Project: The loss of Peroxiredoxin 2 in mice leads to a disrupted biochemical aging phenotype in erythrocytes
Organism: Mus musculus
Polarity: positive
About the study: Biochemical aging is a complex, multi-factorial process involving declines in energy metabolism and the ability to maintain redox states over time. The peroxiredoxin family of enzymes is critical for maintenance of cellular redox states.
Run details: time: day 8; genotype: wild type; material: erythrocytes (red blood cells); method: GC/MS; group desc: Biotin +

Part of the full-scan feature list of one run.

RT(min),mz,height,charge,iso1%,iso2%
3.03,191.8,3.6e8,-,-,-
3.03,256.0,3.3e6,-,-,-
3.03,114.0,3.1e6,-,-,-
3.03,167.1,1.0e6,-,-,-
3.03,76.1,3.7e7,-,-,-
3.03,69.0,1.4e7,-,-,-
3.03,236.4,1.1e6,-,-,-
3.04,171.6,2.3e6,-,-,-
3.04,254.4,8.5e5,-,-,-
3.05,220.3,2.5e6,-,-,-
3.05,221.1,1.0e8,1,22,11
3.05,205.1,6.8e6,1,24,21
3.05,219.7,2.8e6,-,-,-
3.05,219.2,1.9e6,-,-,-
3.05,95.0,1.2e6,-,-,-
3.05,175.1,6.5e5,-,-,-
3.05,216.6,3.9e5,-,-,-
3.05,203.6,3.6e5,-,-,-
3.05,241.2,3.1e5,-,-,-
3.05,204.2,2.8e5,-,-,-
3.10,191.5,1.8e6,-,-,-
3.12,130.1,3.8e6,-,-,-
3.12,144.2,1.4e6,-,-,-
3.12,129.3,8.3e5,-,-,-
3.12,159.1,3.0e5,-,-,-
3.14,71.9,3.0e6,-,-,-
3.14,151.0,1.0e6,1,16,-
3.14,244.1,4.3e5,1,21,7
3.18,147.1,8.8e6,1,15,9
3.18,155.0,1.7e6,1,16,7
3.18,152.0,3.7e5,-,-,-
3.18,137.0,3.1e5,-,-,-
3.18,151.1,2.8e5,-,-,-
3.18,153.0,5.0e6,1,17,-
3.18,66.0,9.8e5,-,-,-
3.18,181.1,8.8e5,-,-,-
3.18,131.1,7.0e5,-,-,-
3.18,146.0,6.7e5,-,-,-
3.18,93.1,4.6e5,-,-,-
3.18,79.0,3.3e5,1,12,-
3.18,117.0,3.0e5,-,-,-
3.20,116.1,3.9e5,-,-,-
3.22,191.2,3.6e5,-,-,-
3.30,56.1,1.3e6,-,-,-
3.30,144.1,5.9e5,1,19,-
3.30,69.1,5.4e5,-,-,-
3.30,89.0,5.1e5,1,11,11
3.35,143.0,6.5e5,-,-,-
3.37,147.1,1.1e7,1,17,6
3.37,203.2,1.2e6,-,-,-
3.37,66.1,1.1e6,-,-,-
3.37,146.1,9.1e5,-,-,-
3.37,114.0,7.4e5,-,-,-
3.37,131.1,5.2e5,-,-,-
3.37,204.2,3.1e5,1,18,-
3.39,58.1,1.1e7,-,-,-
3.39,101.1,8.5e6,-,-,-
3.39,86.1,3.6e6,1,5,-
3.39,72.0,2.9e6,-,-,-
3.39,56.1,9.6e5,-,-,-
3.40,142.9,8.9e5,-,-,-
3.41,73.0,3.3e7,1,13,26
3.41,70.0,2.3e7,1,7,-
3.41,144.1,1.4e7,1,12,4
3.41,159.1,1.0e7,1,12,5
3.41,116.1,5.8e6,1,14,3
3.41,102.1,5.2e6,1,13,4
3.41,69.1,3.2e6,-,-,-
3.41,59.1,2.2e6,-,-,-
3.41,100.1,1.3e6,-,-,-
3.41,68.1,1.1e6,-,-,-
3.41,142.0,8.0e5,-,-,-
3.41,55.1,6.4e5,-,-,-
3.41,61.1,5.7e5,1,11,-
3.41,57.1,5.3e5,-,-,-
3.41,60.1,4.9e5,-,-,-
3.41,99.2,4.0e5,-,-,-
3.41,54.1,3.7e5,-,-,-
3.41,64.7,3.3e5,-,-,-
3.41,158.2,3.0e6,-,-,-
3.41,115.2,9.2e5,-,-,-
3.41,131.1,6.5e5,-,-,-
3.45,130.1,5.6e6,1,14,5
3.45,158.2,8.1e5,-,-,-
3.49,130.1,2.1e6,-,-,-
3.50,174.1,2.6e7,1,17,7
3.50,100.0,2.2e7,1,11,4
3.50,73.0,1.8e7,1,9,-
3.50,59.1,6.9e6,1,7,4
3.50,86.1,4.2e6,1,11,3
3.50,172.9,2.0e6,-,-,-
3.50,189.2,1.2e6,1,23,-
3.50,99.1,1.0e6,-,-,-
3.50,131.1,1.0e6,-,-,-
3.50,117.1,9.0e5,1,16,12
3.50,58.1,8.9e5,-,-,-
3.50,172.0,8.9e5,-,-,-
3.50,116.1,6.5e5,-,-,-
3.50,85.1,5.9e5,-,-,-
3.50,79.6,5.6e5,-,-,-
